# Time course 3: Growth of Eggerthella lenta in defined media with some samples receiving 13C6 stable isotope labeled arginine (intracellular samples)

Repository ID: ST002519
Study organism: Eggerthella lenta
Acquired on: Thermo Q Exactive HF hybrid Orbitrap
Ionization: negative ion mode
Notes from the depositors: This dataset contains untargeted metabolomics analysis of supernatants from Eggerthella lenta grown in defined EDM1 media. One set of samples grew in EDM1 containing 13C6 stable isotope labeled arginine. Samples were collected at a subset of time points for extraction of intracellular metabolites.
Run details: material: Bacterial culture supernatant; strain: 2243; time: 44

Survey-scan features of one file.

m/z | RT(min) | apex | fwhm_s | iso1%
192.9115 | 7.33 | 4.2e4 | 30 | -
83.9308 | 7.33 | 3.1e4 | 24 | -
174.8872 | 7.33 | 2.2e4 | 28 | -
211.8855 | 7.33 | 1.8e4 | 18 | -
61.9976 | 7.33 | 1.5e4 | 17 | -
114.9341 | 7.35 | 2.0e5 | 32 | -
293.9744 | 7.35 | 2.0e5 | 4 | -
130.0510 | 7.35 | 1.7e5 | 20 | -
230.9665 | 7.35 | 1.6e5 | 4 | -
157.9313 | 7.35 | 1.0e5 | 8 | -
96.9697 | 7.35 | 9.8e4 | 32 | -
247.9692 | 7.35 | 8.8e4 | 3 | -
100.9299 | 7.35 | 8.4e4 | 22 | -
229.9374 | 7.35 | 6.1e4 | 4 | -
75.0088 | 7.35 | 5.8e4 | 18 | -
105.9894 | 7.35 | 5.6e4 | 32 | -
292.9665 | 7.35 | 5.4e4 | 4 | -
399.0203 | 7.35 | 5.0e4 | 3 | -
295.9747 | 7.35 | 4.8e4 | 5 | -
203.9793 | 7.35 | 3.5e4 | 3 | -
128.9286 | 7.35 | 3.4e4 | 26 | -
338.9719 | 7.35 | 3.1e4 | 4 | -
283.9457 | 7.35 | 2.8e4 | 3 | -
188.9419 | 7.35 | 2.7e4 | 7 | -
101.9526 | 7.35 | 2.1e4 | 16 | -
85.9997 | 7.35 | 1.9e4 | 11 | -
396.0120 | 7.35 | 1.7e4 | 3 | -
248.9219 | 7.35 | 1.5e4 | 6 | -
242.8730 | 7.35 | 1.5e4 | 6 | -
186.9341 | 7.35 | 1.5e4 | 6 | -
221.9028 | 7.35 | 1.4e4 | 4 | -
148.0438 | 7.36 | 1.7e5 | 4 | -
273.8913 | 7.36 | 1.4e5 | 30 | -
232.9315 | 7.36 | 1.1e5 | 4 | 17
202.9292 | 7.36 | 4.6e4 | 24 | -
361.9619 | 7.36 | 2.7e4 | 4 | -
201.9578 | 7.36 | 1.4e4 | 10 | -
194.9113 | 7.36 | 1.4e4 | 11 | -
160.0615 | 7.37 | 1.1e5 | 3 | -
102.9379 | 7.37 | 5.6e4 | 29 | -
171.9470 | 7.37 | 4.9e4 | 21 | -
171.9107 | 7.38 | 2.8e4 | 27 | -
116.8981 | 7.38 | 1.9e4 | 11 | -
176.0025 | 7.38 | 1.4e4 | 6 | -
195.9059 | 7.39 | 1.2e5 | 30 | 10
118.9269 | 7.39 | 1.2e5 | 13 | -
100.9376 | 7.39 | 7.4e4 | 15 | -
116.9056 | 7.39 | 6.7e4 | 12 | -
219.8457 | 7.39 | 3.3e4 | 11 | -
238.8702 | 7.39 | 2.1e4 | 8 | -
116.2730 | 7.39 | 1.7e4 | 36 | -
100.6486 | 7.39 | 1.4e4 | 19 | -
255.8224 | 7.40 | 5.0e4 | 9 | -
229.8744 | 7.40 | 3.8e4 | 13 | -
315.8339 | 7.40 | 2.1e4 | 10 | -
295.8314 | 7.40 | 1.7e4 | 4 | -
216.8768 | 7.40 | 1.6e4 | 20 | -
299.9192 | 7.40 | 1.5e4 | 17 | -
177.9032 | 7.42 | 1.6e5 | 30 | -
223.9087 | 7.42 | 1.3e5 | 32 | -
285.9088 | 7.42 | 1.2e5 | 13 | -
161.9137 | 7.42 | 1.1e5 | 12 | -
257.8194 | 7.42 | 6.4e4 | 6 | -
229.9011 | 7.42 | 5.9e4 | 13 | -
143.9156 | 7.42 | 5.9e4 | 27 | -
265.8513 | 7.42 | 4.5e4 | 12 | -
267.8482 | 7.42 | 4.1e4 | 4 | -
217.8541 | 7.42 | 3.7e4 | 24 | -
325.8627 | 7.42 | 3.0e4 | 10 | -
336.8913 | 7.42 | 2.8e4 | 6 | -
100.9398 | 7.42 | 2.3e4 | 8 | -
195.9138 | 7.42 | 1.8e4 | 8 | -
340.7965 | 7.42 | 1.6e4 | 12 | -
202.8578 | 7.42 | 1.6e4 | 11 | -
312.8364 | 7.43 | 1.6e5 | 12 | 28
153.8686 | 7.43 | 7.9e4 | 10 | -
100.9389 | 7.43 | 5.0e4 | 9 | -
234.8200 | 7.43 | 4.3e4 | 5 | -
155.8657 | 7.43 | 4.3e4 | 11 | -
274.8910 | 7.43 | 3.8e4 | 16 | -
311.8338 | 7.43 | 2.8e4 | 6 | -
134.8916 | 7.43 | 2.7e4 | 8 | -
84.9387 | 7.43 | 2.0e4 | 24 | -
259.8165 | 7.43 | 1.9e4 | 9 | -
310.8421 | 7.43 | 1.7e4 | 7 | -
121.9047 | 7.43 | 1.6e4 | 11 | -
194.8559 | 7.44 | 1.4e4 | 21 | -
234.8724 | 7.45 | 1.7e4 | 18 | -
91.0076 | 7.45 | 1.4e4 | 4 | -
421.8842 | 7.45 | 1.4e4 | 11 | -
100.9157 | 7.46 | 1.5e5 | 18 | -
201.9062 | 7.46 | 5.3e4 | 13 | -
240.8711 | 7.46 | 2.6e4 | 22 | -
307.8563 | 7.46 | 1.9e4 | 4 | -
90.9884 | 7.47 | 3.0e4 | 6 | -
170.8334 | 7.49 | 1.4e4 | 11 | -
115.9440 | 7.50 | 1.9e5 | 22 | 12
100.9521 | 7.50 | 1.5e5 | 8 | -
142.9818 | 7.50 | 2.7e4 | 25 | -
257.9137 | 7.50 | 1.8e4 | 11 | -
185.9114 | 7.50 | 1.5e4 | 12 | -
135.8948 | 7.51 | 1.6e5 | 9 | -
115.8968 | 7.51 | 1.2e5 | 6 | -
239.9032 | 7.51 | 8.6e4 | 13 | -
132.8679 | 7.51 | 7.9e4 | 11 | -
258.9161 | 7.51 | 6.7e4 | 14 | -
260.9165 | 7.51 | 4.0e4 | 13 | -
164.9571 | 7.51 | 4.0e4 | 17 | -
112.9993 | 7.51 | 3.8e4 | 44 | -
131.0350 | 7.51 | 3.4e4 | 40 | -
167.8368 | 7.51 | 3.3e4 | 10 | -
256.8466 | 7.51 | 2.8e4 | 23 | -
174.9562 | 7.51 | 2.5e4 | 32 | -
188.9333 | 7.51 | 2.3e4 | 15 | -
61.9970 | 7.51 | 2.2e4 | 13 | -
193.0701 | 7.51 | 2.1e4 | 61 | -
144.9128 | 7.51 | 2.1e4 | 11 | -
386.8419 | 7.51 | 2.0e4 | 7 | -
277.8770 | 7.51 | 1.9e4 | 11 | -
231.8715 | 7.51 | 1.7e4 | 8 | -
236.8174 | 7.51 | 1.6e4 | 8 | -
170.8709 | 7.51 | 1.5e4 | 12 | -
284.8414 | 7.51 | 1.4e4 | 22 | -
100.9145 | 7.52 | 1.1e5 | 4 | 12
144.9174 | 7.52 | 5.5e4 | 12 | -
100.9300 | 7.52 | 5.2e4 | 8 | -
169.8340 | 7.52 | 3.8e4 | 10 | -
353.8965 | 7.52 | 2.5e4 | 13 | -
171.8317 | 7.52 | 2.3e4 | 8 | -
168.9811 | 7.52 | 2.1e4 | 48 | -
95.9762 | 7.52 | 2.0e4 | 34 | -
128.0098 | 7.52 | 1.9e4 | 25 | -
144.9775 | 7.52 | 1.8e4 | 15 | -
338.8597 | 7.52 | 1.6e4 | 11 | -
379.8214 | 7.52 | 1.4e4 | 9 | -
115.9164 | 7.53 | 7.2e4 | 18 | -
134.8655 | 7.53 | 5.4e4 | 12 | -
83.9309 | 7.53 | 2.2e4 | 10 | -
136.8629 | 7.54 | 2.2e4 | 12 | -
114.0197 | 7.54 | 1.8e4 | 32 | -
192.9003 | 7.54 | 1.4e4 | 11 | -
73.0295 | 7.56 | 5.3e4 | 26 | -
403.8791 | 7.56 | 2.9e4 | 11 | -
328.9043 | 7.56 | 2.6e4 | 10 | -
330.8996 | 7.56 | 1.7e4 | 6 | -
375.8784 | 7.56 | 1.3e4 | 13 | -
196.9031 | 7.57 | 4.4e4 | 21 | -
119.9470 | 7.57 | 2.9e4 | 13 | -
184.9160 | 7.58 | 6.6e4 | 23 | -
326.9036 | 7.58 | 5.4e4 | 6 | -
144.9312 | 7.58 | 3.1e4 | 7 | -
208.9347 | 7.58 | 2.6e4 | 4 | -
272.8836 | 7.58 | 2.5e4 | 7 | -
197.9634 | 7.58 | 1.8e4 | 9 | -
232.9447 | 7.58 | 1.6e4 | 7 | -
129.9758 | 7.59 | 1.9e5 | 4 | -
172.9580 | 7.59 | 9.2e4 | 4 | -
394.8911 | 7.59 | 7.0e4 | 4 | -
218.9636 | 7.59 | 4.5e4 | 4 | -
238.9321 | 7.59 | 2.5e4 | 5 | -
320.8911 | 7.59 | 2.4e4 | 3 | -
462.8793 | 7.59 | 2.3e4 | 3 | -
252.9037 | 7.59 | 2.0e4 | 15 | -
306.9195 | 7.59 | 1.9e4 | 3 | -
264.9348 | 7.59 | 1.7e4 | 8 | -
396.8916 | 7.59 | 1.6e4 | 4 | -
371.9015 | 7.59 | 1.6e4 | 11 | -
115.8983 | 7.61 | 1.2e5 | 3 | -
133.0667 | 7.61 | 4.0e4 | 20 | -
278.0260 | 7.61 | 3.1e4 | 3 | -
116.9960 | 7.61 | 2.4e4 | 15 | -
256.0442 | 7.61 | 2.1e4 | 7 | -
346.0136 | 7.61 | 1.9e4 | 6 | -
342.8739 | 7.61 | 1.8e4 | 5 | -
333.9383 | 7.61 | 1.6e4 | 3 | -
374.9070 | 7.61 | 1.5e4 | 4 | -
115.9237 | 7.62 | 1.3e5 | 3 | -
115.9263 | 7.62 | 6.4e4 | 3 | -
115.9256 | 7.62 | 6.0e4 | 12 | -
248.0543 | 7.62 | 5.9e4 | 6 | -
316.0417 | 7.62 | 4.8e4 | 5 | -
117.0434 | 7.62 | 2.1e4 | 5 | -
452.0168 | 7.62 | 2.0e4 | 4 | -
384.0294 | 7.62 | 1.9e4 | 5 | -
128.0629 | 7.62 | 1.6e4 | 6 | -
520.0044 | 7.63 | 1.7e4 | 5 | -
192.8906 | 7.63 | 1.5e4 | 17 | -
723.9668 | 7.64 | 2.0e4 | 5 | -
130.0510 | 7.65 | 1.6e5 | 4 | -
115.9441 | 7.65 | 1.2e5 | 7 | -
100.9520 | 7.65 | 8.6e4 | 7 | -
144.9557 | 7.65 | 6.7e4 | 8 | -
118.0227 | 7.66 | 7.6e4 | 46 | -
202.9291 | 7.66 | 7.5e4 | 5 | -
100.9376 | 7.66 | 3.6e4 | 7 | -
894.8433 | 7.66 | 2.5e4 | 3 | -
318.9526 | 7.66 | 2.2e4 | 8 | -
725.3762 | 7.66 | 1.7e4 | 4 | 129
158.9392 | 7.66 | 1.7e4 | 4 | -
759.3687 | 7.66 | 1.6e4 | 3 | -
656.8864 | 7.67 | 2.2e5 | 6 | 13
724.8739 | 7.67 | 1.7e5 | 5 | 13
792.8616 | 7.67 | 9.8e4 | 5 | 18
758.8678 | 7.67 | 8.4e4 | 4 | -
690.8800 | 7.67 | 7.4e4 | 5 | -
860.8493 | 7.67 | 5.9e4 | 5 | 20
826.8552 | 7.67 | 3.7e4 | 5 | -
657.3887 | 7.67 | 2.3e4 | 4 | 121
210.0386 | 7.67 | 1.8e4 | 10 | -
622.8924 | 7.69 | 3.0e4 | 5 | -
100.9395 | 7.69 | 2.3e4 | 17 | -
691.3818 | 7.69 | 1.9e4 | 5 | -
126.0309 | 7.69 | 1.4e4 | 23 | -
215.9970 | 7.70 | 1.8e5 | 6 | -
172.0072 | 7.70 | 8.4e4 | 7 | -
84.9908 | 7.70 | 2.0e4 | 9 | -
116.9976 | 7.70 | 1.4e4 | 6 | -
102.0197 | 7.70 | 1.8e5 | 3 | -
386.9403 | 7.70 | 1.7e4 | 7 | -
89.0245 | 7.72 | 2.2e5 | 8 | -
130.0510 | 7.72 | 1.7e5 | 7 | -
332.0680 | 7.72 | 9.6e4 | 3 | -
114.0561 | 7.72 | 9.3e4 | 6 | -
378.0734 | 7.72 | 8.9e4 | 4 | -
119.0350 | 7.72 | 6.7e4 | 13 | -
260.9943 | 7.72 | 5.5e4 | 5 | -
317.9516 | 7.72 | 4.6e4 | 10 | -
91.0195 | 7.72 | 4.6e4 | 10 | -
216.0990 | 7.72 | 3.7e4 | 9 | -
184.0591 | 7.72 | 3.7e4 | 6 | -
103.9203 | 7.72 | 3.7e4 | 3 | -
133.0507 | 7.72 | 3.4e4 | 21 | -
187.0725 | 7.72 | 3.2e4 | 10 | -
307.0000 | 7.72 | 2.5e4 | 4 | -
283.9584 | 7.72 | 2.2e4 | 5 | -
130.9366 | 7.72 | 2.1e4 | 8 | -
454.9280 | 7.72 | 1.9e4 | 8 | -
414.0012 | 7.72 | 1.8e4 | 11 | -
85.9466 | 7.72 | 1.8e4 | 8 | -
117.0558 | 7.72 | 1.7e4 | 32 | -
156.0779 | 7.72 | 1.4e4 | 3 | -
285.9568 | 7.72 | 1.4e4 | 6 | -
376.0579 | 7.73 | 1.5e5 | 3 | 17
330.0524 | 7.73 | 1.3e5 | 3 | 15
445.1159 | 7.73 | 9.2e4 | 3 | -
374.0421 | 7.73 | 6.9e4 | 3 | -
209.0668 | 7.73 | 5.4e4 | 3 | -
181.0719 | 7.73 | 5.2e4 | 3 | -
447.1317 | 7.73 | 4.7e4 | 3 | -
328.0366 | 7.73 | 4.4e4 | 3 | -
190.8885 | 7.73 | 3.3e4 | 13 | -
289.9570 | 7.73 | 3.2e4 | 8 | -
87.9254 | 7.73 | 2.4e4 | 3 | -
287.9564 | 7.73 | 2.2e4 | 6 | -
101.0245 | 7.73 | 2.2e4 | 5 | -
286.9576 | 7.73 | 2.0e4 | 9 | -
291.9591 | 7.73 | 1.9e4 | 6 | -
184.8899 | 7.73 | 1.9e4 | 8 | -
288.9578 | 7.73 | 1.5e4 | 3 | -
212.9894 | 7.73 | 1.3e4 | 12 | -
198.9943 | 7.74 | 7.5e4 | 5 | -
342.8735 | 7.74 | 2.2e4 | 8 | -
187.8889 | 7.74 | 1.9e4 | 12 | -
374.9069 | 7.74 | 1.7e4 | 8 | -
478.8490 | 7.74 | 1.5e4 | 8 | -
186.8882 | 7.74 | 1.5e4 | 6 | -
468.8976 | 7.74 | 1.5e4 | 8 | -
201.9578 | 7.74 | 1.5e4 | 26 | -
189.8891 | 7.74 | 1.4e4 | 12 | -
174.9263 | 7.75 | 1.2e5 | 35 | -
171.9319 | 7.75 | 6.1e4 | 22 | -
175.9247 | 7.75 | 3.9e4 | 16 | -
172.9580 | 7.75 | 3.2e4 | 13 | -
320.8911 | 7.75 | 2.6e4 | 13 | -
188.8878 | 7.75 | 2.4e4 | 12 | -
530.8666 | 7.75 | 2.0e4 | 7 | -
410.8617 | 7.75 | 2.0e4 | 9 | -
117.0429 | 7.75 | 1.6e4 | 4 | -
89.0245 | 7.77 | 2.1e5 | 6 | -
394.8911 | 7.77 | 1.1e5 | 12 | 13
333.9386 | 7.77 | 2.3e4 | 12 | -
306.9195 | 7.77 | 2.2e4 | 11 | -
91.0003 | 7.77 | 2.1e4 | 3 | -
265.9507 | 7.77 | 1.6e4 | 12 | -
201.0494 | 7.77 | 1.5e4 | 4 | -
123.0088 | 7.77 | 1.4e4 | 18 | -
90.9880 | 7.78 | 5.4e4 | 9 | -
462.8790 | 7.78 | 3.2e4 | 11 | -
238.9320 | 7.78 | 2.0e4 | 16 | -
165.0226 | 7.78 | 1.7e4 | 12 | -
132.0667 | 7.79 | 2.3e4 | 18 | -
98.9069 | 7.79 | 1.8e4 | 12 | -
262.0022 | 7.79 | 1.6e4 | 12 | -
400.9100 | 7.79 | 1.6e4 | 11 | -
146.0823 | 7.79 | 1.6e4 | 10 | -
132.0303 | 7.80 | 2.4e4 | 6 | -
136.8631 | 7.80 | 2.3e4 | 25 | -
101.9809 | 7.80 | 1.8e4 | 12 | -
264.9347 | 7.80 | 1.6e4 | 13 | -
175.0361 | 7.81 | 4.6e4 | 3 | -
100.9531 | 7.82 | 3.6e4 | 7 | -
144.9568 | 7.82 | 3.3e4 | 5 | -
144.9157 | 7.82 | 1.5e4 | 4 | -
175.0184 | 7.84 | 1.8e5 | 4 | -
219.9920 | 7.84 | 5.9e4 | 3 | -
259.9961 | 7.84 | 4.1e4 | 4 | -
243.0059 | 7.84 | 2.0e4 | 5 | -
134.8947 | 7.85 | 2.1e5 | 4 | -
104.9539 | 7.85 | 2.1e4 | 24 | -
89.0245 | 7.86 | 1.8e5 | 6 | -
111.0201 | 7.86 | 1.2e5 | 19 | 8
326.9037 | 7.86 | 1.0e5 | 25 | -
195.9059 | 7.86 | 6.5e4 | 24 | -
102.9569 | 7.86 | 5.8e4 | 21 | -
184.9160 | 7.86 | 5.7e4 | 27 | -
252.9037 | 7.86 | 2.4e4 | 19 | -
257.9954 | 7.86 | 2.0e4 | 17 | -
144.0456 | 7.86 | 1.7e4 | 32 | -
144.9433 | 7.86 | 1.5e4 | 27 | -
316.8748 | 7.86 | 1.4e4 | 24 | -
130.0510 | 7.87 | 1.5e5 | 6 | -
223.9088 | 7.87 | 1.1e5 | 26 | -
118.9242 | 7.87 | 7.6e4 | 26 | -
197.9633 | 7.87 | 7.3e4 | 25 | -
328.9041 | 7.87 | 3.1e4 | 18 | -
236.9531 | 7.87 | 1.9e4 | 17 | -
175.9304 | 7.87 | 1.6e4 | 17 | -
100.9520 | 7.88 | 4.8e4 | 9 | -
260.9164 | 7.88 | 2.5e4 | 24 | -
137.0357 | 7.88 | 2.1e4 | 17 | -
254.9268 | 7.88 | 1.7e4 | 19 | -
165.8945 | 7.90 | 4.8e4 | 24 | -
144.9551 | 7.90 | 4.5e4 | 10 | -
312.8365 | 7.90 | 4.3e4 | 19 | -
115.9254 | 7.90 | 3.6e4 | 13 | -
144.9298 | 7.90 | 2.0e4 | 17 | -
146.9985 | 7.90 | 2.0e4 | 11 | -
164.8976 | 7.90 | 1.7e4 | 24 | -
367.9070 | 7.90 | 1.7e4 | 14 | -
275.8800 | 7.92 | 1.9e4 | 22 | -
192.9115 | 7.93 | 2.2e4 | 24 | -
118.0510 | 7.95 | 1.5e5 | 18 | -
130.0510 | 7.95 | 1.3e5 | 13 | -
163.8975 | 7.95 | 1.2e5 | 25 | -
199.9695 | 7.95 | 1.0e5 | 3 | -
194.9244 | 7.95 | 3.0e4 | 22 | -
200.8591 | 7.95 | 2.8e4 | 19 | -
207.9313 | 7.95 | 2.6e4 | 35 | -
256.8466 | 7.95 | 2.3e4 | 21 | -
132.9002 | 7.95 | 2.2e4 | 17 | -
148.9188 | 7.95 | 1.9e4 | 14 | -
121.9047 | 7.95 | 1.6e4 | 14 | -
221.9517 | 7.95 | 1.5e4 | 3 | -
313.8369 | 7.95 | 1.4e4 | 11 | -
114.9341 | 7.96 | 9.3e4 | 17 | -
258.9161 | 7.96 | 8.0e4 | 26 | -
119.9076 | 7.96 | 4.1e4 | 25 | -
116.9305 | 7.96 | 3.8e4 | 6 | -
102.9488 | 7.96 | 3.8e4 | 27 | -
188.9333 | 7.96 | 3.5e4 | 25 | -
285.9089 | 7.96 | 3.2e4 | 24 | -
115.9160 | 7.96 | 3.1e4 | 21 | -
224.9088 | 7.96 | 2.1e4 | 24 | -
148.9702 | 7.96 | 2.1e4 | 24 | -
178.9034 | 7.96 | 1.8e4 | 25 | -
191.9323 | 7.96 | 1.4e4 | 17 | -
146.9699 | 7.97 | 2.1e4 | 10 | -
144.9262 | 7.98 | 3.9e4 | 8 | -
229.9012 | 7.99 | 5.4e4 | 19 | -
91.0005 | 7.99 | 2.0e4 | 12 | -
275.9063 | 7.99 | 1.6e4 | 11 | -
472.8345 | 7.99 | 1.5e4 | 23 | -
189.9213 | 7.99 | 1.4e4 | 21 | -
177.9032 | 8.00 | 1.0e5 | 25 | -
196.9030 | 8.00 | 1.7e4 | 21 | -
137.8919 | 8.00 | 1.7e4 | 19 | -
136.9099 | 8.00 | 1.5e4 | 23 | -
189.9317 | 8.00 | 1.5e4 | 20 | -
267.0082 | 8.00 | 1.3e4 | 6 | -
118.0510 | 8.02 | 1.3e5 | 4 | -
273.8913 | 8.02 | 6.6e4 | 24 | 23
192.9002 | 8.02 | 3.2e4 | 19 | -
116.9528 | 8.02 | 2.7e4 | 6 | -
144.9305 | 8.02 | 2.0e4 | 11 | -
225.8976 | 8.02 | 1.6e4 | 24 | -
194.8979 | 8.02 | 1.6e4 | 22 | -
115.9435 | 8.03 | 7.7e4 | 11 | -
117.9252 | 8.03 | 3.6e4 | 9 | -
233.9710 | 8.03 | 3.0e4 | 4 | -
287.0526 | 8.03 | 2.7e4 | 3 | -
187.1090 | 8.03 | 2.1e4 | 4 | -
100.9383 | 8.03 | 1.8e4 | 7 | -
183.9345 | 8.03 | 1.8e4 | 17 | -
154.9657 | 8.04 | 1.8e5 | 3 | -
111.0201 | 8.04 | 1.2e5 | 7 | -
160.9356 | 8.04 | 6.0e4 | 20 | -
116.9247 | 8.04 | 2.0e4 | 9 | -
161.9138 | 8.06 | 4.2e4 | 16 | -
174.9562 | 8.06 | 1.9e4 | 19 | -
146.9352 | 8.06 | 1.3e4 | 16 | -
